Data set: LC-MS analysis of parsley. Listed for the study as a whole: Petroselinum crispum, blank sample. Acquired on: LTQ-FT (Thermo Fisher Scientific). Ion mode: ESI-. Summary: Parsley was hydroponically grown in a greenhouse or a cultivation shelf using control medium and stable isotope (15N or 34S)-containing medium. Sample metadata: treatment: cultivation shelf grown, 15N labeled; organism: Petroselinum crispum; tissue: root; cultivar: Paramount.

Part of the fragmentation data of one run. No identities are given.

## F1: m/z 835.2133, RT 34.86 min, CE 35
strong (>30%): 232.842 416.311 417.346 470.984 526.405 577.745 672.672 696.236 702.961 737.641 791.225 817.356
medium (5-30%): 485.012 513.611 534.264 659.235 757.302 773.751

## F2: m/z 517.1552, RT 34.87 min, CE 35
strong (>30%): 337.196 355.119 473.326
medium (5-30%): 193.035 293.162 343.220 429.305 471.067
weak (<5%): 234.989 443.246 481.161 499.285

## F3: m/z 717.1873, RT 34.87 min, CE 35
strong (>30%): 396.144 632.495 636.366 646.570 657.343 688.226 701.318
medium (5-30%): 289.085 378.168 436.018 464.967 535.246 556.318 587.387 616.501 623.634 638.160 680.381

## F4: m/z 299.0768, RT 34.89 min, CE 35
strong (>30%): 136.956

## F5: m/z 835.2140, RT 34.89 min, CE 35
strong (>30%): 417.186 497.032 535.216 559.354 604.252 661.505 687.284 712.360 714.628 773.557 790.965 791.667 816.599 820.413
medium (5-30%): 473.231 700.180 706.933 748.729

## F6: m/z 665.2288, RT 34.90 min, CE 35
strong (>30%): 503.289
medium (5-30%): 315.169 341.224 459.316 477.317 505.386 521.374 621.304
weak (<5%): 221.126 485.181 575.248 647.509

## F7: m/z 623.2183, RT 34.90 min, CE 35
strong (>30%): 485.190 486.294 562.206 578.424 580.395
medium (5-30%): 256.986 273.151 323.089 347.083 375.255 461.406 462.305 536.215 555.838 567.663 575.497 605.452 606.469

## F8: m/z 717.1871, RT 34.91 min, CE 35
strong (>30%): 299.918 539.222 556.146 557.465 619.544 652.029 674.391 700.185
medium (5-30%): 304.247 393.301 511.154 587.315 646.391 662.476 672.157 673.341 682.493 699.323

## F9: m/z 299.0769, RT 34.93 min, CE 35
strong (>30%): 136.952
weak (<5%): 93.023

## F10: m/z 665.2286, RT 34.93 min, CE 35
strong (>30%): 503.286
medium (5-30%): 341.326 459.271 477.264 485.315 505.391 521.428 621.351
weak (<5%): 315.276 343.267 575.335 647.405

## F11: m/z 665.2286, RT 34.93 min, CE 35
strong (>30%): 503.304 504.306
medium (5-30%): 341.209 459.278 505.392 506.369 521.326 522.379 621.296 622.365
weak (<5%): 221.009 315.253 343.303 460.369 477.325 485.355 486.554 647.369

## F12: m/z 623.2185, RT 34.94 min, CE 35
strong (>30%): 323.124 347.245 485.152 486.384 578.155
medium (5-30%): 285.268 300.123 447.005 461.143 462.088 476.235 487.451 536.197 565.623 579.628 580.347 605.293 606.354

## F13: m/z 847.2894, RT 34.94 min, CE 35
strong (>30%): 299.155 803.563
medium (5-30%): 525.376 547.452 802.521 824.828 829.539
weak (<5%): 359.281 431.777 465.251 555.286 641.279 666.332 671.687 714.105 743.248 801.337 820.409

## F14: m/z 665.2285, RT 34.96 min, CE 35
strong (>30%): 503.287
medium (5-30%): 341.280 459.344 505.413 521.306 621.361
weak (<5%): 315.205 477.382 485.451 575.262 647.413

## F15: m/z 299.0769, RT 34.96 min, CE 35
strong (>30%): 136.928

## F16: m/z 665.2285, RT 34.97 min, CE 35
strong (>30%): 503.280
medium (5-30%): 341.239 459.243 485.240 504.348 505.293 506.298 521.269 621.244 622.403
weak (<5%): 221.075 315.159 460.358 477.395 522.373 647.372

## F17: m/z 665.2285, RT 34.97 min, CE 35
strong (>30%): 503.286 504.302 505.319
medium (5-30%): 341.185 342.205 460.301 506.316 507.413 522.449 622.278
weak (<5%): 343.230 459.252 461.330 478.390 521.312 523.299 576.173 623.373

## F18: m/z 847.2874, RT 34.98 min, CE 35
strong (>30%): 299.235
medium (5-30%): 363.228 403.269 475.342 522.278 548.469 607.217 645.062 689.117 719.245 802.187 803.466 829.448
weak (<5%): 373.199 491.214 525.086 666.492 676.321

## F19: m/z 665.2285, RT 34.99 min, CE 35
strong (>30%): 503.276 504.279
medium (5-30%): 341.043 459.315 505.337 506.379 521.331 621.327 622.197
weak (<5%): 221.087 315.110 460.305 478.301 485.276 486.370 522.284 575.275 647.286

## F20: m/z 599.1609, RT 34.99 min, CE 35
strong (>30%): 299.137 513.244 555.320
medium (5-30%): 417.273 455.173 461.248 469.872 497.322 512.285 579.427 581.158
weak (<5%): 189.117 331.279 387.230 463.127 474.232 527.506 553.598

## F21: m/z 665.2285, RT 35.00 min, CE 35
strong (>30%): 503.251 504.319 505.328
medium (5-30%): 460.312 486.180 506.343 507.366 522.401 622.361 623.327
weak (<5%): 341.194 342.239 459.403 478.316 521.371 523.320 576.407 648.393

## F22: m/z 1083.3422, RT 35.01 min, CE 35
strong (>30%): 590.958 666.185 727.504 783.253 883.176 917.372 997.249 1001.645 1061.166 1065.416
medium (5-30%): 655.372 861.479 1064.647

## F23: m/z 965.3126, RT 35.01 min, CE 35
strong (>30%): 301.068 577.385 863.017 913.324 921.320 925.641
medium (5-30%): 947.186

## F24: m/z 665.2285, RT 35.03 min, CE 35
strong (>30%): 503.315 504.285 505.377
medium (5-30%): 460.276 461.366 506.353 507.403 522.433 523.353 622.342 623.369
weak (<5%): 342.227 343.254 459.325 521.128 576.381 648.292 649.513

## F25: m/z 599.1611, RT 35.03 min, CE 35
strong (>30%): 299.139 513.236 555.328
medium (5-30%): 499.088 501.494 512.290 554.114 580.950 581.575 590.345
weak (<5%): 241.053 268.939 417.226 418.392 421.132 509.175 511.236 553.225

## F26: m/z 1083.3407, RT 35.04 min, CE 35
strong (>30%): 691.276 912.632 1021.368 1049.543
medium (5-30%): 782.872 891.532

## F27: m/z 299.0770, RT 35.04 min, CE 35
strong (>30%): 136.951 137.973
medium (5-30%): 193.074 257.156
weak (<5%): 92.970 93.929 254.022

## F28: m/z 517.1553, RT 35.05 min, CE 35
strong (>30%): 337.131 355.145 473.193
medium (5-30%): 192.991 293.271 343.109 499.262
weak (<5%): 235.152 413.224 471.117 481.229

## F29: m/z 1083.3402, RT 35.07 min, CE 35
strong (>30%): 1060.622
medium (5-30%): 395.105 613.510 921.533
weak (<5%): 572.272 1022.771

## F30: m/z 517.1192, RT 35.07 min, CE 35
strong (>30%): 337.113 355.113 473.230
medium (5-30%): 193.049 293.205 343.185 471.126
weak (<5%): 413.132 429.065 479.208 499.163

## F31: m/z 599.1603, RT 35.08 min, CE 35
strong (>30%): 555.220 589.843
medium (5-30%): 291.098 299.028 465.384 467.389 513.097 561.352 581.231 590.527
weak (<5%): 362.189 461.544 470.163 481.206 511.308 521.697 541.571 553.245

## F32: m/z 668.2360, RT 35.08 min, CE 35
strong (>30%): 504.260 505.349 506.361
medium (5-30%): 315.391 344.178 461.394 487.227 503.312 507.272 508.427 522.564 523.392 524.295 570.264 577.338 624.308 632.178 650.480

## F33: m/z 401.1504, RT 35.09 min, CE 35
strong (>30%): 267.185 355.097 357.182 383.254
medium (5-30%): 196.977 221.199 241.041 249.141 280.819 295.133 305.146
weak (<5%): 177.005 206.931 269.305 271.074 309.029 341.272 386.039

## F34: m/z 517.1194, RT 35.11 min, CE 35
strong (>30%): 337.146 355.222 473.322
medium (5-30%): 193.093 293.279 342.959 471.138 481.197 499.192
weak (<5%): 175.024 413.253 425.287 429.278 457.292

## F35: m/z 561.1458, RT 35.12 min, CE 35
strong (>30%): 517.313
medium (5-30%): 193.139 309.142 355.183 543.321
weak (<5%): 275.268 423.306

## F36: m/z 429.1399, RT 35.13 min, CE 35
strong (>30%): 179.020 251.056 267.227
medium (5-30%): 160.917 163.097 249.138 367.317 369.196 383.109 385.192 387.279 399.134 411.302
weak (<5%): 148.077 149.042 205.064 221.142 266.006

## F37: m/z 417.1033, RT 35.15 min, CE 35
strong (>30%): 151.921 241.154 285.152
medium (5-30%): 150.950 152.949 163.055 175.083 176.961 179.060 207.047 219.010 223.087 267.146 399.263
weak (<5%): 133.053 225.185 373.233

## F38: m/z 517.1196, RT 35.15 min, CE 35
strong (>30%): 337.171 355.204 473.191
medium (5-30%): 193.025 293.232 413.140 471.172 481.248 499.240
weak (<5%): 235.224 343.234 451.056

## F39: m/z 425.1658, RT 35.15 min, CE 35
strong (>30%): 249.184 365.244 407.260
medium (5-30%): 156.949 161.081 174.938 289.345 307.230 363.321 364.158 379.024 387.056 406.110
weak (<5%): 242.296 261.207 277.296 345.239 389.376

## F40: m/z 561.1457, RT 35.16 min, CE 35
strong (>30%): 517.220
medium (5-30%): 309.223 543.206
weak (<5%): 193.095 275.261 355.275 525.364

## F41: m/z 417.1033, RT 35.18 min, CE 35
strong (>30%): 152.049 241.030 285.094
medium (5-30%): 150.966 152.974 163.085 175.030 177.033 179.065 207.011 267.142 373.186 399.265
weak (<5%): 123.054 193.211 219.105 223.106 225.034

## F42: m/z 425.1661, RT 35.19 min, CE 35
strong (>30%): 174.951 249.115 365.189 379.299 407.303
medium (5-30%): 156.937 161.005 263.203 307.101 345.379 363.323 389.211 406.224
weak (<5%): 143.023 159.052 230.839 240.796 360.796

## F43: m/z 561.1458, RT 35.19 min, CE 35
strong (>30%): 517.295
medium (5-30%): 309.205 543.323
weak (<5%): 275.060 355.238 469.254 481.352 515.309

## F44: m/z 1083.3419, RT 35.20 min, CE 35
strong (>30%): 545.198 951.148 954.459 967.829 1039.618 1062.487
medium (5-30%): 549.355 775.327 820.163

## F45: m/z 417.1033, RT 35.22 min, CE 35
strong (>30%): 151.962 241.098 285.156
medium (5-30%): 150.935 153.006 163.062 177.008 179.053 206.989 219.128 223.110 267.100 373.246 399.260
weak (<5%): 122.946 132.966 174.926 225.067

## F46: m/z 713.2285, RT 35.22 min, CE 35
strong (>30%): 327.163
medium (5-30%): 312.195 337.231 375.102
weak (<5%): 280.125 297.064 695.428

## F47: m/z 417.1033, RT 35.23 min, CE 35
strong (>30%): 151.995 241.080 285.103
medium (5-30%): 151.020 153.041 163.073 177.019 179.051 207.056 219.020 223.235 242.028 267.102 286.099 399.155
weak (<5%): 132.991 175.092 373.294

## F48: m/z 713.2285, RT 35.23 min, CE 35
strong (>30%): 327.164
medium (5-30%): 312.109 328.156 337.117 375.097 695.255
weak (<5%): 297.210 313.248 533.437

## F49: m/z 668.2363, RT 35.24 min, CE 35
strong (>30%): 504.317 505.313 506.292
medium (5-30%): 343.240 344.662 461.293 462.378 479.271 503.356 507.452 508.305 522.330 523.328 524.310 623.235 624.349 649.330 650.473

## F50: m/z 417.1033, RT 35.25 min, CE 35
strong (>30%): 151.974 241.075 285.089
medium (5-30%): 151.006 152.970 163.034 175.078 177.019 179.121 206.958 219.054 223.089 242.051 267.064 286.094 373.181 399.161
weak (<5%): 225.104

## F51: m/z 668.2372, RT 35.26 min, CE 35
strong (>30%): 504.286 505.307 506.303 507.370
medium (5-30%): 316.035 343.302 344.313 461.415 462.386 503.291 508.316 523.281 524.354 624.443 649.452
weak (<5%): 487.373 522.481 650.338

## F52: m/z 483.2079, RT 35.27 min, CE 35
strong (>30%): 307.173 423.316 465.429
medium (5-30%): 158.965 174.986 201.176 351.287 365.391 375.409 378.988 393.195 403.282 421.392 437.137 439.093 447.341 463.405 473.398

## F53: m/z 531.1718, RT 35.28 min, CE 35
strong (>30%): 293.152
medium (5-30%): 193.033 233.061 485.291 513.264
weak (<5%): 191.022 192.084 237.140 277.058 369.314 409.123 473.227 487.308

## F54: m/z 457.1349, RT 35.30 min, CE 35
strong (>30%): 162.953
medium (5-30%): 232.978 293.160
weak (<5%): 191.154 295.214 413.237 439.060

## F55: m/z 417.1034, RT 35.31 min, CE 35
strong (>30%): 151.978 241.057 242.092 285.089
medium (5-30%): 133.040 150.943 153.028 163.008 164.050 175.064 177.003 178.969 206.970 219.044 267.126 286.082 399.156 400.266

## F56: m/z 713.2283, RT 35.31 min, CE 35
strong (>30%): 327.147
medium (5-30%): 312.158 313.263 328.148 337.039 375.075
weak (<5%): 280.095 283.199 297.139 361.161 376.039 533.430 670.401 695.288

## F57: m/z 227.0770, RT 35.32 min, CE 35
strong (>30%): 181.024
medium (5-30%): 209.020
weak (<5%): 182.776 211.152 212.025

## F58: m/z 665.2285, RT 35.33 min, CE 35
strong (>30%): 503.248
medium (5-30%): 315.281 341.237 459.211 477.319 485.277 505.243 521.363 621.302
weak (<5%): 221.132 575.497 647.380

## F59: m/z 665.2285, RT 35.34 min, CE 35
strong (>30%): 503.295 504.302
medium (5-30%): 341.208 459.307 460.292 477.323 505.362 506.328 521.365 621.356
weak (<5%): 221.060 315.261 343.307 485.397 522.407 575.362 622.306 647.340

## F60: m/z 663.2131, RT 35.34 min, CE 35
strong (>30%): 218.863 221.053 305.026 339.193 381.214 465.266 619.345 645.355
medium (5-30%): 200.955 242.820 249.099 285.183 321.128 399.399 423.352 483.159 485.258 601.205

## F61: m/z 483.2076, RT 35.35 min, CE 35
strong (>30%): 175.043 307.221 351.247 423.329 437.401 465.303
medium (5-30%): 157.074 160.876 257.145 258.943 365.248 369.240 403.052 421.114 439.165 447.193 463.764 464.660

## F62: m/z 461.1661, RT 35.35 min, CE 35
strong (>30%): 179.040 415.087
weak (<5%): 146.032 164.110

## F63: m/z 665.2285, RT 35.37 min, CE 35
strong (>30%): 503.284
medium (5-30%): 341.319 459.251 477.374 505.343 521.407 621.258
weak (<5%): 221.044 315.175 343.274 359.197 381.161 485.200 504.708 575.447 647.414

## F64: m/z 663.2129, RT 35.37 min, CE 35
strong (>30%): 201.081 218.921 242.971 304.992 339.069 381.188 645.407
medium (5-30%): 221.024 262.802 323.041 399.281 423.281 441.176 465.373 483.100 484.974 619.290 644.537

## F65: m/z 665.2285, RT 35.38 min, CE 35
strong (>30%): 503.285 504.307
medium (5-30%): 315.270 341.197 459.225 477.267 505.338 506.294 521.323 621.281
weak (<5%): 221.027 485.261 486.336 522.413 575.364 622.234 647.435 648.383

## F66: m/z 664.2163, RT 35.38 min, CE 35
strong (>30%): 218.779 221.151 305.170 321.272 339.201 381.269 382.268 503.237 521.276 645.252
medium (5-30%): 249.074 340.953 385.294 399.236 400.345 441.288 483.023 485.162

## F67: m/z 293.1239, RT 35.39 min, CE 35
strong (>30%): 130.959
medium (5-30%): 112.913
weak (<5%): 88.875 100.868 118.904 142.896 173.117 178.996 249.152

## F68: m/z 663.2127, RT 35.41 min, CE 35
strong (>30%): 339.214 381.294 483.089 645.192
medium (5-30%): 200.981 219.116 221.055 243.156 261.112 285.136 305.058 321.209 399.257 404.995 423.041 441.248 465.284 485.194

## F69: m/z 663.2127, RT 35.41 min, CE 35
strong (>30%): 503.232
medium (5-30%): 459.292 485.346 504.310 505.364 521.381 621.299 647.109
weak (<5%): 221.027 315.256 341.376 343.241 382.698 411.149 477.173 567.378 575.374 647.714

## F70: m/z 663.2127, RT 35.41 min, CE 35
strong (>30%): 201.135 243.075 305.117 323.251 339.348 381.190 441.344 503.284 521.364 619.062 645.278 646.232
medium (5-30%): 279.159 303.200 341.336 399.238 423.271 484.928

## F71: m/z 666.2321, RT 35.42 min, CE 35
strong (>30%): 503.290
medium (5-30%): 341.240 459.276 485.338 504.318 505.375 506.275 521.309 522.385 621.302
weak (<5%): 221.105 315.231 460.319 477.221 575.321 622.386 647.267 648.301

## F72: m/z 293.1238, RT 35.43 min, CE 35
strong (>30%): 130.980
medium (5-30%): 100.980 113.047 173.059
weak (<5%): 88.975 115.083 118.983 143.063 179.045

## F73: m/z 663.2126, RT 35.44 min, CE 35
strong (>30%): 221.079 339.246 381.296 382.281 441.130 645.506 646.295
medium (5-30%): 201.212 219.087 231.116 305.100 322.944 380.659 405.289 484.188 499.337 619.226 632.753

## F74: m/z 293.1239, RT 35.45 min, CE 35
strong (>30%): 130.978
medium (5-30%): 112.850 118.888 173.057
weak (<5%): 88.968 101.000 178.806 221.110
